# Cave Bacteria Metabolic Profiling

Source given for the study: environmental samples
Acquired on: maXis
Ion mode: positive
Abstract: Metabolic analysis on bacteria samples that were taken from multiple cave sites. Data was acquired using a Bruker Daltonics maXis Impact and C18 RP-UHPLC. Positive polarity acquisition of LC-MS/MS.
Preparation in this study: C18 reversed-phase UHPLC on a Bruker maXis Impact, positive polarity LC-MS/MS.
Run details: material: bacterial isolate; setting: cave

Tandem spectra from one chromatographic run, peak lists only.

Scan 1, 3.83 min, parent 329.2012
strong (>30%): 120.080 169.135 171.149 199.145 263.138
medium (5-30%): 86.107 98.061 103.055 109.078 116.070 121.083 124.111 131.052 146.058 147.057 166.088 167.094 172.151 180.125 186.092 197.130 200.147 215.120 217.129 227.115 242.129 252.207 260.193 270.135 280.199 281.211 290.146 294.182 302.163 303.166 316.150

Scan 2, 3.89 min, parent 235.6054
strong (>30%): 167.061 185.070
medium (5-30%): 84.080 130.049 140.050 141.050 168.063 186.076 195.050
weak (<5%): 84.044 85.026 85.086 102.054 110.069 111.096 113.035 122.097 126.980 129.094 146.073 148.082 155.966 156.129 157.015 163.870 166.055 167.164 169.080 179.079 190.112 193.081 194.069 196.055 212.082 213.062 214.074

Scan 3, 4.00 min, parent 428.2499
strong (>30%): 130.065 169.076 169.134 171.112 197.128 199.107 263.137 280.167 298.174 397.245
medium (5-30%): 116.069 120.054 120.081 131.067 153.104 155.060 167.060 170.079 181.099 198.136 199.142 211.121 225.137 226.145 236.138 263.083 264.145 281.173 282.161 296.194 299.177 314.151 360.194 369.257 379.237 398.246

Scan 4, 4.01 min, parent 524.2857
strong (>30%): 169.076 181.098 215.139 217.132 225.138 229.154 266.128 282.159 310.154 395.229 411.203
medium (5-30%): 116.071 120.081 130.064 136.076 142.066 155.061 158.080 168.137 169.136 183.149 196.128 197.068 197.129 216.140 230.112 230.158 245.130 252.151 253.149 283.160 311.158 326.205 381.188 412.208 427.187

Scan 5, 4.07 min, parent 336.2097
strong (>30%): 120.080 171.149
medium (5-30%): 86.096 91.059 98.060 103.055 121.084 126.054 132.047 132.102 135.105 167.117 169.132 172.153 182.116 195.113 196.118 197.127 199.144 217.132 232.109 245.128 279.169 294.176 296.192
weak (<5%): 99.064 130.063 144.079 146.069 151.122 180.105 199.092 218.134 263.139 273.119 314.181

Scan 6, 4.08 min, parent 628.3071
strong (>30%): 183.149 211.143 229.154 231.123 259.118
medium (5-30%): 116.070 129.100 146.033 163.058 164.046 165.065 184.150 197.130 198.132 203.106 212.142 215.141 217.130 241.089 244.128 245.116 260.120 263.139 272.136 273.136 275.112 278.144 283.127 301.124 304.104 314.157 326.074 326.205 356.168 360.194 400.162

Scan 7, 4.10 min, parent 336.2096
strong (>30%): 120.081 171.148
medium (5-30%): 91.056 98.059 103.054 115.087 118.068 121.084 126.054 130.064 132.044 132.103 133.075 135.104 146.059 161.070 167.117 169.131 172.156 182.115 186.070 195.113 197.131 199.143 204.047 217.132 218.136 231.089 245.125 263.137 266.188 279.175 300.146 314.184
weak (<5%): 99.061 134.060

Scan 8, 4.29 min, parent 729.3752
strong (>30%): 199.090 229.155 326.206 356.125
medium (5-30%): 86.099 116.069 129.101 130.052 146.063 183.147 189.088 211.146 215.138 227.083 233.123 243.182 244.130 245.121 260.152 263.137 284.176 288.150 312.175 313.149 313.192 338.105 360.187 376.153 408.203 424.181 441.216 472.245 484.228 512.247 711.348 729.380

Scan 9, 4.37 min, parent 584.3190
strong (>30%): 183.148 231.123 259.119
medium (5-30%): 116.070 164.047 169.079 184.151 211.145 212.146 216.124 229.154 232.126 260.120 263.139 326.205 327.206 356.179 357.167 360.193 369.221
weak (<5%): 117.073 120.082 136.060 146.035 147.072 216.101 225.162 233.126 251.138 314.170 332.136 349.185 393.966 439.175 469.251 558.016

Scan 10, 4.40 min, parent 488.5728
strong (>30%): 86.098 130.064 199.089 227.084
medium (5-30%): 94.063 116.073 131.033 131.066 143.029 153.100 159.092 170.057 193.131 200.093 267.146 272.142 299.140 318.200 328.093 342.186 360.661 378.143 402.211 409.716 424.225 424.696 425.188 433.692 437.224 445.741 446.226 456.202 479.730 481.236 481.734

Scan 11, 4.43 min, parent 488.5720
strong (>30%): 86.098 130.065 199.090
medium (5-30%): 84.048 87.101 131.025 131.067 132.079 138.132 159.092 170.061 227.085 229.054 254.127 255.133 281.088 342.191 358.173 394.186 394.683 409.201 410.211 411.222 415.675 423.207 424.196 424.224 425.196 425.689 436.748 441.206 455.230 458.737 460.194 481.744 482.238

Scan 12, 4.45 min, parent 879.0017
strong (>30%): 713.383 713.884 714.386
medium (5-30%): 86.097 159.092 199.090 227.085 284.179 312.172 356.127 441.214 554.299 555.301 670.839 704.874 705.372 714.884 872.465 873.466
weak (<5%): 130.064 145.080 153.103 200.093 267.152 357.130 442.227 469.205 526.305 656.836 662.326 671.341 704.373 705.870 715.384 855.442 874.475

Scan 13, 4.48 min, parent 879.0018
strong (>30%): 86.098 199.088 713.383 713.883 714.385
medium (5-30%): 128.053 130.067 145.080 159.091 200.089 205.099 211.145 227.086 229.153 244.126 263.139 284.180 312.170 356.128 360.193 441.215 442.223 469.209 554.300 555.290 662.334 670.830 671.341 704.877 705.374 714.883 722.375 722.885 855.442 872.460 873.465

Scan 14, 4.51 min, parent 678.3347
strong (>30%): 183.148 211.144 325.141 353.134
medium (5-30%): 116.070 184.151 212.145 229.154 240.050 258.061 326.141 326.207 327.208 354.137 450.180 563.270
weak (<5%): 86.095 185.154 199.088 213.065 213.152 217.129 227.083 230.056 230.159 241.055 245.123 258.119 259.068 307.126 324.147 451.193 535.267 536.285 564.274 678.334

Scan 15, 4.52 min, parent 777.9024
strong (>30%): 395.210
medium (5-30%): 115.086 129.067 171.077 183.146 188.070 189.086 197.127 198.125 199.089 205.096 211.143 217.082 229.156 253.164 284.181 318.182 326.207 396.213 397.206 423.205 425.193 432.253 552.245 553.251 554.248 573.291 665.330 669.878 686.384 777.903
weak (<5%): 129.104 159.091 243.182 319.181 676.347

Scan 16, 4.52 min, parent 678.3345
strong (>30%): 183.149 211.143 325.140 326.143 353.134
medium (5-30%): 116.070 184.152 212.146 229.155 240.052 258.061 326.205 327.208 354.135 450.187 563.271
weak (<5%): 120.078 129.102 205.097 214.068 230.159 241.050 246.133 259.065 261.129 284.177 307.128 327.141 355.143 360.194 406.218 451.187 452.188 535.284 564.271 678.341

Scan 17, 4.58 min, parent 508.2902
strong (>30%): 252.149
medium (5-30%): 229.156 253.151 266.164 365.231 393.225 411.237 508.291
weak (<5%): 100.076 116.072 129.103 130.065 156.100 159.085 181.096 195.109 197.091 198.123 199.085 227.086 236.119 237.124 238.129 250.111 267.162 281.146 298.162 326.205 327.206 335.152 342.167 353.183 366.236 394.228 394.702 412.241

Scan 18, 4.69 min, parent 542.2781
strong (>30%): 110.071 116.069 120.083 136.074 155.081 183.148 187.109 213.085 217.134 227.126 229.154 245.129 261.128 266.129 267.132 270.107 284.163 312.151 337.222 400.207 447.209 475.220 505.253
medium (5-30%): 98.057 171.087 187.041 195.074 210.128 263.136 285.157 285.200 294.125 338.219 360.185 365.218 392.164

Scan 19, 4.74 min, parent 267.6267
strong (>30%): 110.070 167.059 185.071 186.071
medium (5-30%): 91.053 93.070 95.021 95.064 96.092 102.942 103.052 106.065 111.075 111.094 112.083 119.020 128.068 129.096 131.047 132.085 136.069 140.049 144.041 156.072 156.186 166.053 168.062 169.057 176.101 180.040 181.075 197.067 204.102 211.145 213.065 262.131

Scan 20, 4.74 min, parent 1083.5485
strong (>30%): 337.225 1083.553
medium (5-30%): 211.139 226.118 229.157 230.168 231.209 245.121 249.756 263.147 312.148 326.206 335.147 337.167 343.195 365.219 399.212 407.221 467.285 501.259 531.283 573.271 577.300 609.341 610.351 676.378 720.346 723.799 738.866 772.730 800.362 823.421 840.446 858.420 980.214 1055.551

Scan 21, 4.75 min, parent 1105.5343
strong (>30%): 1105.540
medium (5-30%): 87.102 134.071 168.065 190.046 211.150 215.141 230.111 244.157 326.212 355.215 367.178 401.103 403.176 426.305 436.739 520.261 524.263 562.729 566.332 654.828 661.610 730.757 732.359 754.831 762.823 764.985 777.177 822.337 846.103 884.872 1017.859 1084.566 1085.537 1086.558 1103.636

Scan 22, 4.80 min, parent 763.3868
strong (>30%): 384.192
medium (5-30%): 86.098 129.097 130.064 159.092 160.096 169.077 172.079 183.146 186.113 217.084 229.156 230.111 245.123 263.140 282.168 284.181 326.201 326.216 331.128 366.187 385.198 386.194 412.190 413.190 485.164 521.238 541.227 542.237 596.263 670.365 725.336 747.292 754.394 760.368 763.383

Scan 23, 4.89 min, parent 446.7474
strong (>30%): 110.071 179.093 207.087 240.101 257.123 266.211 307.152
medium (5-30%): 83.059 101.069 102.069 122.069 144.080 150.065 155.091 161.106 162.068 165.173 176.080 183.174 199.093 203.089 221.104 235.080 240.196 241.087 245.169 250.127 261.106 267.218 295.237 323.236 326.137 335.147 336.128 352.169 436.197

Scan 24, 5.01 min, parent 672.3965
strong (>30%): 263.138 360.189
medium (5-30%): 116.069 126.054 129.103 166.086 168.116 186.149 189.080 192.112 211.136 214.149 229.152 264.143 303.177 313.212 361.194 362.192 410.280 427.270 517.106 554.292
weak (<5%): 115.091 127.056 167.066 174.131 195.115 199.185 244.150 311.137 317.225 321.146 327.144 358.169 425.107 483.135

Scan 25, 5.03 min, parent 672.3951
strong (>30%): 263.138 360.188
medium (5-30%): 116.074 120.083 133.063 137.047 144.050 154.158 166.080 169.134 170.070 186.145 197.130 214.142 217.136 219.213 229.143 230.122 243.194 255.110 258.136 264.139 266.096 318.058 338.051 360.239 361.196 373.202 380.152 386.157 413.762 459.182 520.752 524.254 547.373 592.740

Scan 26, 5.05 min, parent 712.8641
strong (>30%): 283.146 311.142
medium (5-30%): 116.065 130.063 159.091 180.050 188.071 198.058 199.090 215.139 216.069 217.082 263.141 265.135 267.142 281.136 284.150 285.159 286.167 309.124 312.145 313.155 360.191 386.165 440.183 442.199
weak (<5%): 86.098 129.102 132.085 144.079 189.091 229.156 356.131 438.167 573.288 674.294

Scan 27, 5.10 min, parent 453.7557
strong (>30%): 110.071 179.093 280.143 280.225 307.151 335.144
medium (5-30%): 84.044 93.043 97.100 122.073 129.066 147.078 150.064 151.098 155.093 190.062 197.102 198.087 207.088 239.113 240.096 241.085 249.097 252.228 257.124 258.110 266.125 270.243 299.138 308.140 309.252 317.131 318.123 337.248 352.167 436.194

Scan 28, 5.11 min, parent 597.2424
strong (>30%): 271.226
medium (5-30%): 79.049 109.102 123.116 155.008 197.189 215.206 217.125 229.158 270.139 272.229 280.145 317.108 321.189 326.174 327.187 335.139 343.206 413.143 450.715 472.724
weak (<5%): 141.011 169.138 177.160 213.058 221.103 252.118 267.117 302.145 336.157 363.701 398.171 441.020 472.805 473.229 487.198

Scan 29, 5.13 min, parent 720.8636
strong (>30%): 188.069 217.080 281.131 309.126
medium (5-30%): 86.098 115.087 129.067 129.101 159.090 171.077 189.085 198.123 205.096 206.101 213.069 214.052 243.181 253.164 282.132 283.129 318.179 331.124 357.224 432.258 438.170 439.169 551.251 556.267 573.297 686.384 712.341 720.863
weak (<5%): 196.043 319.177 612.819 670.355

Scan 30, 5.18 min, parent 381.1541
strong (>30%): 105.033
medium (5-30%): 106.035 120.064 146.034 148.048 162.071 163.062 186.104 214.099 231.122 268.079 280.141 319.046 342.352 379.195 381.152
weak (<5%): 77.041 91.056 103.057 110.070 156.084 159.004 165.104 185.982 187.113 194.084 212.079 223.094 232.121 234.141 279.083 281.138 284.058 298.815 364.210 369.081
